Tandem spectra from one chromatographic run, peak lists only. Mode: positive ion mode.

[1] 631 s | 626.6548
623.031|100
624.034|53
541.012|15
625.043|7
478.988|5
394.980|5
559.014|5
456.973|4
479.995|4
333.958|4
622.891|4

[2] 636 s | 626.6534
623.031|100
624.030|65
541.012|18
542.010|14
190.901|12
559.017|11
625.032|11
479.001|5
476.999|5
477.991|5

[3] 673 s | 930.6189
930.618|100
591.371|6
200.121|6
707.462|5
87.044|4
417.238|4
533.335|3
823.535|3
649.424|3
881.602|3
765.496|3
475.283|3
928.645|2

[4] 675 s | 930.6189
930.618|100
649.432|5
533.325|4
417.241|4
928.659|4
765.490|3
475.283|3
592.374|3
591.369|3
823.533|3
928.151|3

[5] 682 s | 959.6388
959.639|100
765.493|6
957.164|5
707.453|4
475.291|4
307.260|4
957.673|4
955.637|3
649.429|3
533.318|3
417.239|3
650.420|3
766.495|3
956.649|3
591.375|3

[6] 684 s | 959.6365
959.638|100
957.154|6
533.328|5
707.454|5
957.671|4
765.497|4
591.371|4
287.183|4
649.410|4
881.570|3
823.544|3

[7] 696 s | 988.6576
988.658|100
823.541|6
881.583|6
307.265|5
157.124|4
591.369|4
765.500|4
707.455|4
986.198|4
650.413|4
649.400|3
965.685|3
475.293|3
986.686|3
87.045|3

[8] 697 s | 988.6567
988.660|100
649.413|7
533.334|5
87.046|4
986.177|4
176.065|4
307.263|4
986.686|4
258.165|3
591.375|3
765.494|3
200.127|3

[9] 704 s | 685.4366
685.437|100
685.330|3

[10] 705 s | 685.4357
685.437|100
496.272|1

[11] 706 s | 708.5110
607.391|100
551.329|81
663.455|75
495.266|63
664.459|49
608.396|40
552.329|24
496.272|20
439.208|11
665.467|8
609.402|6
553.331|5
705.474|4
440.207|4
551.233|4
708.515|3
663.373|3
686.452|3

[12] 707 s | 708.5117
551.328|100
607.392|94
495.267|85
663.451|78
608.393|48
664.457|43
552.330|37
496.272|23
439.204|16
609.400|10
665.464|9
553.330|7
497.267|4
664.390|4
383.143|4
705.534|3
686.452|3
705.463|3

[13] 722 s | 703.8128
475.294|100
690.460|92
533.329|74
80.950|71
690.128|70
417.238|66
134.021|59
316.207|54
539.356|50

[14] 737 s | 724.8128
724.812|100
685.434|71
686.440|32
423.262|9
687.445|8
709.464|8
721.496|6
533.327|6
709.813|6

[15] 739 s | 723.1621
685.435|100
686.435|34
452.281|22
533.328|18
475.289|15
539.356|12
510.828|12

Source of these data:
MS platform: maXis
Study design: Untargeted metabolomics survey of fermented liquids, beverages and infant formulas from the Global FoodOmics project, extracted with ethanol. The runs cover many different food types with no treatment design; blanks and standard mixes are included.
Method: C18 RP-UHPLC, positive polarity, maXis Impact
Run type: blank
Data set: GFOP - Food - Plate18 fermentedLQ
Tags: Global FoodOmics, GFOP, food, fermented, liquid, beverage
Accession: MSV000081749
